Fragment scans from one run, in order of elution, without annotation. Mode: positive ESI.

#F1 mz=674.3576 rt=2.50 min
147.0758 = 92
155.0893 = 51
183.1517 = 52
187.1056 = 37
211.1429 = 47
217.1286 = 47
227.1047 = 74
229.1514 = 64
233.1282 = 42
244.1299 = 1000
245.1254 = 105
261.1334 = 34
266.1249 = 79
292.1989 = 34
313.1544 = 37
316.1633 = 56
359.2130 = 42
416.2193 = 36
430.2296 = 47
447.1974 = 36
477.2734 = 42
553.3402 = 127

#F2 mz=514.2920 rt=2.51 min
70.0653 = 107
132.1016 = 89
155.0817 = 559
159.0782 = 154
169.1331 = 191
183.1501 = 89
187.0717 = 196
197.1298 = 317
229.1596 = 92
243.1343 = 414
254.1555 = 83
256.1327 = 125
261.1441 = 105
284.1246 = 1000
285.1258 = 99
302.1341 = 137
318.1685 = 212
383.1931 = 191
397.2071 = 126
415.2192 = 943
416.2210 = 233
514.2897 = 134

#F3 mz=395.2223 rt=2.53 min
110.0708 = 576
120.0809 = 101
121.0840 = 117
136.0782 = 104
143.1093 = 93
155.0915 = 283
166.0621 = 197
183.1430 = 123
209.0995 = 120
211.1423 = 147
213.1465 = 187
217.1201 = 392
221.1136 = 93
229.1537 = 381
234.1247 = 136
244.1641 = 195
247.0653 = 96
249.0995 = 352
266.1228 = 1000
267.1444 = 93
296.1670 = 144
352.1398 = 99

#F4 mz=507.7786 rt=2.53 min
70.0614 = 205
110.0741 = 232
155.0940 = 252
191.0798 = 363
208.1142 = 197
213.1250 = 502
215.1425 = 496
217.1192 = 1000
235.1225 = 244
237.1169 = 359
244.1598 = 234
246.1269 = 209
266.1235 = 447
312.1971 = 467
314.1730 = 695
315.1722 = 324
328.1747 = 232
345.1594 = 375
346.1552 = 541
363.1764 = 752
473.2214 = 353
474.2163 = 533

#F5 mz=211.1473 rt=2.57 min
70.0646 = 199
86.0946 = 186
97.0566 = 92
98.0581 = 223
114.1079 = 102
120.0761 = 118
137.0707 = 108
138.1256 = 430
154.0742 = 801
154.9881 = 110
155.0764 = 123
155.1548 = 171
165.1395 = 192
166.1268 = 142
167.1565 = 92
168.0722 = 819
169.0751 = 286
179.0590 = 142
183.0959 = 433
184.1526 = 113
196.0624 = 1000
197.0771 = 100

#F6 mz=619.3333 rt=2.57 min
104.0517 = 333
120.0805 = 146
136.0748 = 134
181.1070 = 226
183.0902 = 129
197.1290 = 152
201.1113 = 194
213.1273 = 139
217.1348 = 192
226.1484 = 206
229.0982 = 208
229.1555 = 393
244.1644 = 1000
245.1414 = 247
246.1259 = 206
263.1331 = 134
328.1662 = 139
341.1829 = 189
358.1668 = 180
376.1684 = 300
391.2335 = 143
619.3339 = 402

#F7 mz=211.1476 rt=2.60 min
70.0632 = 751
86.1006 = 249
98.0592 = 889
103.0555 = 228
114.0944 = 312
122.1032 = 185
127.0832 = 302
138.1302 = 1000
139.1329 = 339
153.0642 = 302
154.0745 = 503
155.1593 = 365
166.1238 = 169
168.0663 = 805
169.0690 = 614
178.0627 = 164
182.0741 = 159
183.0903 = 873
183.1464 = 476
194.1187 = 175
196.0637 = 566
197.0676 = 381

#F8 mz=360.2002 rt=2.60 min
70.0639 = 346
86.0975 = 129
116.0705 = 91
120.0779 = 198
123.1152 = 58
141.1022 = 53
144.0982 = 58
153.0998 = 56
155.1153 = 122
166.0830 = 73
182.0999 = 61
183.1441 = 56
200.1379 = 67
201.1164 = 117
213.1211 = 141
217.1361 = 273
228.1326 = 64
229.1536 = 1000
230.1576 = 266
233.1311 = 68
312.1961 = 82
314.1362 = 84

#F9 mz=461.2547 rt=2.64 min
70.0647 = 44
101.0706 = 33
104.0536 = 33
157.0987 = 299
158.1009 = 23
161.0790 = 21
169.1344 = 38
183.1477 = 42
205.1015 = 191
207.0999 = 26
229.1565 = 1000
230.1583 = 104
263.1413 = 109
264.1430 = 35
360.1937 = 62

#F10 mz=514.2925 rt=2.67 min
70.0636 = 102
153.0660 = 57
159.0744 = 56
167.0832 = 31
169.1362 = 43
171.0743 = 52
171.1468 = 75
183.1495 = 96
187.0705 = 44
197.1230 = 36
211.1440 = 43
213.1245 = 71
214.1259 = 95
215.1382 = 95
219.0847 = 57
229.1548 = 1000
230.1582 = 165
256.1238 = 33
308.1630 = 38
309.1441 = 47
325.1732 = 39
440.2505 = 57

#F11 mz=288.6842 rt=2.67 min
70.0648 = 222
71.0680 = 50
84.0760 = 60
86.0929 = 106
93.0487 = 123
95.0618 = 81
110.0711 = 1000
111.0741 = 84
116.0699 = 221
138.0661 = 39
167.1565 = 36
178.1344 = 874
179.1379 = 80
183.1421 = 47
204.1286 = 37
206.1288 = 81
223.1565 = 955
224.1602 = 131
233.1452 = 44
234.1185 = 52
251.1500 = 302
252.1089 = 57

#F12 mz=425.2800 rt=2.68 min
86.0929 = 167
98.0955 = 103
110.0686 = 90
112.1108 = 82
116.0684 = 115
165.0496 = 85
169.1329 = 144
170.1376 = 123
171.1509 = 131
177.1453 = 103
178.1393 = 138
183.1509 = 413
186.0867 = 90
195.0790 = 95
197.1295 = 267
211.1435 = 1000
215.1387 = 244
229.1676 = 97
242.1707 = 87
312.1848 = 108
327.7351 = 85
330.1976 = 87

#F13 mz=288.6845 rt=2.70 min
70.0649 = 136
71.0655 = 31
83.0599 = 54
84.0780 = 23
86.0944 = 103
93.0440 = 61
95.0593 = 82
110.0721 = 1000
111.0720 = 72
116.0717 = 245
138.0676 = 44
155.0897 = 34
178.1352 = 584
179.1364 = 100
181.1099 = 43
193.1356 = 33
206.1308 = 95
207.1320 = 30
223.1561 = 956
224.1584 = 180
233.1381 = 29
251.1537 = 242

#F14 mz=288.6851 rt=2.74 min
70.0634 = 124
83.0598 = 72
86.0960 = 74
93.0433 = 34
95.0587 = 96
110.0712 = 964
111.0720 = 36
116.0722 = 268
121.0419 = 24
151.1244 = 30
155.0903 = 29
162.1067 = 30
178.1349 = 700
179.1364 = 117
181.1089 = 28
205.1371 = 27
206.1307 = 102
221.1435 = 30
223.1557 = 1000
224.1559 = 83
251.1509 = 338
252.1505 = 43

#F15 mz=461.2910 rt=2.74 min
70.0639 = 96
72.0793 = 20
98.0592 = 69
166.0864 = 23
167.1172 = 39
169.1338 = 234
170.1329 = 30
195.1121 = 25
197.1293 = 104
198.1362 = 23
213.1183 = 26
229.1579 = 72
251.1397 = 28
263.1393 = 1000
264.1421 = 262
348.1899 = 34
360.1927 = 587
361.1916 = 185

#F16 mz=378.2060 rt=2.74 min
70.0651 = 347
86.0951 = 410
115.0544 = 153
120.0773 = 175
157.0601 = 481
167.0825 = 423
168.0867 = 158
175.0706 = 228
183.1492 = 291
184.1124 = 531
195.0780 = 252
196.0763 = 156
201.1222 = 238
203.0671 = 600
212.1040 = 780
213.1047 = 148
229.1551 = 1000
230.1576 = 185
239.1368 = 116
300.1194 = 164
309.1437 = 365
316.1507 = 215

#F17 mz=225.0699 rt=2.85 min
84.0898 = 25
130.0318 = 26
151.0461 = 22
152.0550 = 33
153.0477 = 21
170.0613 = 30
171.0565 = 30
178.0287 = 21
179.0607 = 1000
180.0626 = 205
181.0568 = 20
185.0708 = 24
197.0674 = 63
207.0580 = 312
207.1541 = 27
208.0556 = 54

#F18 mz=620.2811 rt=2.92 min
116.0717 = 198
120.0758 = 59
167.0820 = 125
183.1488 = 174
185.0932 = 171
209.1306 = 57
211.1451 = 168
217.1342 = 1000
218.1378 = 298
229.1527 = 72
233.0936 = 335
237.1230 = 57
245.1292 = 841
246.1339 = 79
261.0907 = 326
263.1408 = 344
297.1552 = 61
326.2052 = 121
342.1812 = 60
358.1386 = 122
360.1897 = 297
361.2003 = 88

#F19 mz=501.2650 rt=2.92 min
70.0668 = 262
110.0752 = 176
155.0856 = 138
167.0860 = 124
172.1139 = 143
185.0756 = 132
213.0879 = 275
225.0983 = 118
229.1544 = 174
230.1175 = 1000
233.1270 = 118
245.1275 = 165
252.1349 = 168
261.1240 = 190
281.0864 = 118
290.1499 = 204
301.1864 = 165
321.2023 = 121
337.2235 = 364
348.1563 = 209
365.2171 = 240
408.1931 = 118

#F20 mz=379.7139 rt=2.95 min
70.0662 = 176
71.0656 = 106
72.0806 = 263
84.0430 = 118
120.0804 = 257
143.1177 = 131
169.0994 = 135
171.1110 = 186
183.1118 = 211
194.1229 = 89
197.1229 = 106
199.1097 = 350
217.1365 = 1000
218.1388 = 108
227.1029 = 338
229.1166 = 240
235.0944 = 103
245.1273 = 555
246.1288 = 164
268.1707 = 120
316.1684 = 153
344.1800 = 131

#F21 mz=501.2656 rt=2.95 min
70.0652 = 296
120.0842 = 114
133.0655 = 124
136.0766 = 233
155.0821 = 384
183.1509 = 186
213.0842 = 318
217.1324 = 230
229.1050 = 95
230.1130 = 1000
231.1174 = 167
233.1259 = 173
240.1714 = 131
245.1337 = 145
252.1327 = 169
257.1277 = 67
261.1221 = 157
268.1682 = 95
301.1945 = 91
337.2265 = 241
365.2162 = 103
399.2096 = 78

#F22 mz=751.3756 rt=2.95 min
136.0715 = 234
166.0871 = 146
169.1316 = 241
197.1285 = 323
198.1265 = 148
209.0946 = 383
215.1468 = 110
229.1468 = 320
233.1269 = 325
261.1266 = 703
262.1293 = 142
263.1417 = 628
264.1541 = 108
326.1749 = 465
342.1834 = 118
360.1966 = 161
374.1868 = 125
376.1680 = 125
461.2502 = 219
489.2319 = 1000
490.2329 = 237
588.2964 = 148

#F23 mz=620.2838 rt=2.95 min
70.0643 = 167
116.0703 = 137
136.0779 = 163
183.1572 = 77
209.1311 = 91
211.1482 = 142
217.1338 = 914
218.1372 = 104
233.0977 = 203
235.1421 = 150
244.1313 = 113
245.1286 = 1000
246.1200 = 156
261.0943 = 81
263.1389 = 336
264.1370 = 123
341.1836 = 292
360.1867 = 312
362.1860 = 104
374.1823 = 108
376.1734 = 150
495.7312 = 77

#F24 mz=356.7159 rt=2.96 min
70.0620 = 65
86.0946 = 71
98.0926 = 125
112.1108 = 137
120.0761 = 67
140.0876 = 93
144.1035 = 143
146.0048 = 87
153.1034 = 151
154.1594 = 1000
155.1078 = 65
158.0881 = 67
183.1248 = 69
197.1027 = 123
197.1635 = 309
211.1762 = 216
217.1418 = 113
218.1321 = 99
229.1483 = 79
240.1522 = 285
243.1687 = 521
321.1565 = 85

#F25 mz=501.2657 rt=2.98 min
70.0638 = 212
120.0832 = 67
136.0764 = 84
155.0820 = 374
183.1510 = 342
204.1425 = 102
213.0867 = 310
214.0896 = 83
217.1357 = 217
230.1136 = 1000
231.1154 = 168
233.1312 = 217
240.1686 = 102
245.1292 = 208
252.1371 = 86
261.1245 = 196
301.1919 = 105
329.1894 = 84
337.2244 = 330
349.1901 = 70
365.2256 = 117
476.2524 = 61

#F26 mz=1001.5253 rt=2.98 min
155.0828 = 333
183.1472 = 370
229.1556 = 193
230.1145 = 904
233.1303 = 287
245.1289 = 146
252.1378 = 256
261.1240 = 257
337.2247 = 1000
338.2270 = 146
365.2167 = 986
366.2210 = 194
390.1801 = 161
408.1917 = 192
476.2522 = 124
505.2505 = 128
530.2996 = 124
594.3226 = 812
595.3307 = 224
741.3997 = 128
772.4054 = 210
1001.5147 = 426

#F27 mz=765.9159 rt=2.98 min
70.0649 = 26
120.0819 = 28
127.0876 = 30
136.0759 = 29
155.0815 = 212
183.1489 = 64
229.1563 = 1000
230.1477 = 95
245.1285 = 41
252.1348 = 28
274.1563 = 33
284.1400 = 29
302.1497 = 93
337.2231 = 81
338.2255 = 47
365.2197 = 66
376.2197 = 70
484.2881 = 25
530.2974 = 116
531.2960 = 64
594.3251 = 66
595.3314 = 28

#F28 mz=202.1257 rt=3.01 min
92.0614 = 25
120.0482 = 40
130.0664 = 46
131.0658 = 27
158.0608 = 98
159.0690 = 1000
160.0729 = 231
161.0765 = 30
172.0753 = 72
184.8712 = 25
186.0865 = 44
202.1238 = 535

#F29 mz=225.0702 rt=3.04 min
152.0490 = 63
153.0442 = 34
179.0608 = 1000
180.0637 = 209
197.0712 = 53
207.0564 = 329
208.0569 = 39

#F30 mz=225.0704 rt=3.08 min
152.0504 = 68
153.0484 = 42
170.0648 = 23
171.0604 = 34
179.0610 = 1000
180.0637 = 183
181.0751 = 49
197.0718 = 80
207.0556 = 464
208.0595 = 94

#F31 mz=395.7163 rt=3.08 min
70.0646 = 307
86.0945 = 191
91.0495 = 110
98.0575 = 110
119.0470 = 146
120.0835 = 130
127.0888 = 282
136.0740 = 254
155.0818 = 163
197.1232 = 174
217.1325 = 1000
227.1228 = 133
229.1532 = 337
233.1297 = 323
245.1317 = 989
246.1294 = 163
259.1518 = 127
261.1281 = 812
285.1422 = 119
286.1865 = 124
317.6702 = 119
318.1485 = 160

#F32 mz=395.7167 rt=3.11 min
70.0639 = 325
91.0516 = 146
120.0793 = 591
136.0764 = 832
155.0802 = 394
159.0567 = 102
161.0695 = 130
183.1425 = 126
188.0956 = 102
203.0820 = 217
215.0837 = 246
217.1358 = 1000
229.1540 = 427
233.1281 = 409
245.1294 = 967
246.1290 = 212
261.1229 = 478
286.1770 = 122
302.1458 = 122
318.1505 = 144
371.1976 = 113
394.1504 = 106

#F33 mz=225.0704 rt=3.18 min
152.0509 = 65
153.0438 = 55
170.0641 = 38
171.0544 = 64
179.0615 = 1000
180.0640 = 194
181.0739 = 46
197.0685 = 48
207.0564 = 383
208.0587 = 46
225.0665 = 118

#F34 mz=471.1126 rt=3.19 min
123.1123 = 36
171.0980 = 36
186.0691 = 45
193.0809 = 34
195.1456 = 42
208.0539 = 53
209.0960 = 56
211.0897 = 45
227.7512 = 53
229.1518 = 36
244.1384 = 36
246.0678 = 130
247.0497 = 1000
248.0533 = 284
263.0761 = 36
266.0828 = 43
291.1098 = 37
352.1756 = 36
369.0964 = 37
375.1088 = 45
399.6569 = 47
451.1952 = 39

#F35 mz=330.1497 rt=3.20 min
104.0478 = 85
131.0593 = 98
132.0674 = 56
146.0817 = 57
159.0604 = 291
161.0695 = 251
177.0666 = 170
185.0718 = 167
187.0815 = 76
199.0875 = 94
203.0827 = 1000
209.1586 = 56
214.0734 = 71
215.0839 = 170
226.1013 = 116
229.1578 = 67
231.0748 = 94
263.2312 = 65
284.1342 = 153
285.1376 = 73
296.1997 = 59
330.1476 = 113

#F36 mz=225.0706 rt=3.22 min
152.0492 = 58
153.0467 = 30
170.0610 = 30
179.0608 = 1000
180.0627 = 135
197.0726 = 61
207.0563 = 270
208.0587 = 51

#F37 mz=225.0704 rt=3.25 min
152.0497 = 93
153.0465 = 47
171.0596 = 32
179.0612 = 1000
180.0629 = 132
181.0748 = 24
197.0719 = 63
207.0564 = 297
208.0595 = 37
225.0669 = 93

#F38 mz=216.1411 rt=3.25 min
117.0295 = 32
128.0622 = 32
131.0731 = 43
157.0902 = 30
158.0634 = 26
159.0693 = 907
160.0739 = 96
168.0850 = 78
172.0748 = 165
173.0714 = 70
174.0959 = 35
183.0730 = 39
184.0736 = 335
185.0782 = 55
186.0760 = 49
188.0568 = 39
198.0906 = 42
206.0912 = 38
214.1256 = 39
216.1404 = 1000

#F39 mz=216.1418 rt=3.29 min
93.0547 = 58
111.0670 = 48
120.0411 = 58
130.0606 = 45
158.0603 = 85
159.0684 = 847
160.0755 = 108
161.0856 = 79
168.0816 = 45
172.0786 = 177
173.0712 = 32
174.1382 = 31
174.9715 = 32
184.0736 = 174
186.0255 = 47
187.0877 = 37
197.0690 = 47
198.0097 = 32
214.1194 = 50
216.1401 = 1000

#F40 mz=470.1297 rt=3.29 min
120.0830 = 44
161.2069 = 45
170.0490 = 32
184.0833 = 37
207.0574 = 44
212.1466 = 31
215.1245 = 50
240.1412 = 37
246.0635 = 667
247.0500 = 1000
248.0548 = 120
253.0503 = 54
254.0467 = 31
258.0141 = 42
258.1165 = 36
265.0543 = 72
281.1370 = 32
292.0457 = 35
303.0067 = 36
326.1557 = 35
363.1324 = 40
414.1983 = 44

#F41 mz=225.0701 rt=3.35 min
152.0497 = 77
153.0469 = 38
170.0588 = 25
171.0574 = 40
179.0609 = 1000
180.0653 = 245
197.0721 = 53
207.0560 = 261
208.0555 = 54
225.0662 = 71

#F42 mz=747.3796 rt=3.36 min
70.0643 = 49
116.0661 = 51
167.0865 = 53
211.1414 = 68
229.1481 = 73
231.1125 = 59
233.1285 = 1000
234.1353 = 171
261.1274 = 572
262.1258 = 96
279.1385 = 161
337.7686 = 60
347.2170 = 57
360.1951 = 49
365.1394 = 51
372.1866 = 52
376.1861 = 173
377.1968 = 116
438.1310 = 67
441.2436 = 68
469.2347 = 209
604.2950 = 63

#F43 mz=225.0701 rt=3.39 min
152.0480 = 43
153.0455 = 34
170.0585 = 33
171.0571 = 34
179.0613 = 1000
180.0644 = 182
181.0695 = 25
197.0717 = 50
207.0564 = 261
208.0601 = 57
225.0663 = 107

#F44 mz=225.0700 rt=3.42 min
152.0497 = 75
153.0457 = 50
170.0613 = 24
179.0611 = 1000
180.0637 = 165
197.0731 = 60
207.0565 = 313
208.0580 = 46

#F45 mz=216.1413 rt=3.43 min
84.0546 = 57
116.9743 = 95
130.0607 = 45
158.0582 = 260
159.0691 = 480
160.0679 = 72
172.0790 = 67
186.0778 = 81
187.0006 = 84
188.0830 = 48
198.0905 = 67
200.0780 = 64
202.0121 = 55
207.9620 = 48
216.1415 = 1000

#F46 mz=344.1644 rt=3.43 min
132.0579 = 74
159.0540 = 318
160.0599 = 99
161.0708 = 213
177.0638 = 262
184.0971 = 50
185.0683 = 105
197.0691 = 58
198.0815 = 51
199.0869 = 49
203.0834 = 1000
204.0851 = 124
205.0597 = 165
206.0636 = 70
210.0766 = 99
211.0837 = 125
215.0816 = 186
231.0848 = 72
280.1396 = 53
298.1575 = 120
342.1169 = 76
344.1617 = 107

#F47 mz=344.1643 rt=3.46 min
104.0477 = 114
105.0514 = 145
131.0631 = 171
133.0752 = 162
138.0908 = 308
159.0565 = 903
160.0616 = 122
161.0740 = 350
177.0644 = 507
185.0617 = 111
187.0876 = 211
203.0809 = 1000
205.0627 = 282
210.0807 = 234
211.0859 = 393
215.0884 = 256
226.0995 = 236
231.0732 = 137
280.1436 = 182
282.1596 = 157
285.0943 = 117
344.1624 = 131

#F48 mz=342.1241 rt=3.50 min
95.0762 = 67
144.0167 = 71
162.0416 = 67
168.0683 = 83
182.0842 = 189
190.0257 = 63
194.0538 = 73
196.0623 = 118
196.9527 = 65
203.0733 = 77
210.0771 = 780
211.0849 = 1000
212.0892 = 427
213.0955 = 67
229.1480 = 65
237.0693 = 112
258.0625 = 87
271.1911 = 65
328.1003 = 81
329.0977 = 77
334.2051 = 77
342.1240 = 423

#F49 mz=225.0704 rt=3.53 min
152.0495 = 79
153.0472 = 40
170.0605 = 39
171.0549 = 31
179.0608 = 1000
180.0643 = 208
197.0730 = 71
207.0564 = 240
208.0589 = 45

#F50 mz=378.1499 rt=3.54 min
131.0584 = 269
133.0762 = 114
159.0564 = 976
160.0583 = 166
161.0711 = 210
172.0755 = 365
175.0830 = 179
177.0662 = 1000
187.0518 = 161
201.0529 = 117
203.0829 = 837
204.0881 = 148
214.0529 = 101
215.0826 = 324
229.0864 = 111
287.1214 = 119
312.0267 = 106
314.1313 = 259
316.1458 = 104
332.1419 = 425
333.1379 = 111
335.1263 = 130

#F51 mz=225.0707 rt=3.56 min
152.0496 = 111
153.0471 = 42
170.0596 = 30
171.0558 = 39
179.0621 = 1000
180.0648 = 233
197.0723 = 70
207.0572 = 319
208.0579 = 56

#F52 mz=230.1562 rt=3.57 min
134.9322 = 86
142.0729 = 58
145.0590 = 72
153.0581 = 84
156.0693 = 60
158.0583 = 82
159.0688 = 720
160.0665 = 89
166.0665 = 51
167.0701 = 144
172.0763 = 342
173.0821 = 142
181.1004 = 82
182.0732 = 72
183.9214 = 42
184.0758 = 1000
185.0830 = 440
186.0875 = 313
198.0930 = 144
199.0897 = 93
228.1379 = 578
230.1530 = 956

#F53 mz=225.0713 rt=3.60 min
152.0505 = 115
153.0468 = 42
170.0607 = 26
171.0570 = 33
179.0621 = 1000
180.0652 = 213
197.0717 = 58
207.0568 = 343
208.0587 = 51

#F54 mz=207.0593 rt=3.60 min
102.0318 = 28
125.0364 = 94
126.0434 = 31
128.0475 = 27
129.0394 = 114
130.0390 = 62
144.0474 = 22
145.0436 = 25
152.0496 = 129
153.0470 = 77
154.0533 = 34
170.0582 = 118
171.0513 = 48
179.0607 = 1000
180.0639 = 140
195.0611 = 26
197.0724 = 112
198.0726 = 23
207.0608 = 46

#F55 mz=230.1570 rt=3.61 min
123.0134 = 65
125.0721 = 67
130.0608 = 122
131.0704 = 71
145.0562 = 71
158.0583 = 140
159.0665 = 863
160.0700 = 289
162.0498 = 73
167.0701 = 134
168.0809 = 159
172.0813 = 197
176.0694 = 83
183.0771 = 67
184.0770 = 1000
185.0833 = 407
186.0889 = 244
198.0925 = 106
199.0990 = 334
208.0540 = 90
209.0573 = 71
228.1368 = 635

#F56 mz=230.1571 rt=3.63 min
84.0838 = 25
130.0659 = 58
131.0584 = 24
132.0454 = 23
144.0814 = 28
145.0472 = 74
147.0694 = 24
156.0771 = 45
159.0681 = 606
160.0728 = 118
162.0550 = 42
168.0804 = 84
172.0770 = 245
173.0838 = 30
184.0771 = 1000
185.0833 = 638
186.0872 = 241
187.0969 = 145
199.1019 = 32
200.1050 = 29
228.1398 = 452
230.1540 = 887

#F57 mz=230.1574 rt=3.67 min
88.0212 = 23
106.0466 = 16
116.0452 = 17
120.0409 = 25
130.0677 = 39
146.0583 = 25
158.0571 = 47
159.0683 = 782
160.0702 = 84
168.0790 = 31
172.0779 = 102
173.0821 = 79
174.0871 = 17
184.0762 = 298
185.0798 = 138
186.0916 = 37
198.0901 = 16
200.0983 = 19
210.0533 = 18
212.1091 = 20
228.1376 = 74
230.1536 = 1000

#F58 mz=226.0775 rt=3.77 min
153.0536 = 31
154.0580 = 20
179.0602 = 517
180.0679 = 1000
181.0706 = 129
183.0565 = 25
207.0579 = 110
208.0594 = 62
212.0606 = 104
213.0654 = 39

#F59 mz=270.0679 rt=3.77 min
178.0509 = 355
179.0591 = 546
180.0666 = 69
183.0468 = 64
193.0397 = 48
194.0472 = 91
196.0631 = 62
206.0480 = 934
207.0534 = 427
208.0606 = 43
209.0396 = 64
210.0432 = 58
223.0486 = 76
224.0582 = 1000
225.0645 = 193
226.0645 = 42
227.0396 = 66
234.0427 = 121
235.0502 = 110
252.0553 = 151
253.0588 = 56
256.0481 = 170

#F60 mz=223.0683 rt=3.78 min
125.0433 = 29
152.0485 = 89
153.0491 = 67
154.0432 = 24
170.0573 = 40
171.0627 = 27
179.0600 = 1000
180.0683 = 523
184.0586 = 103
190.9960 = 32
197.0631 = 28
207.0570 = 396
208.0553 = 57
209.0056 = 27
212.0648 = 67
220.0827 = 22

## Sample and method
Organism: Pseudomonas aeruginosa
Instrument: microTOF LC
Sample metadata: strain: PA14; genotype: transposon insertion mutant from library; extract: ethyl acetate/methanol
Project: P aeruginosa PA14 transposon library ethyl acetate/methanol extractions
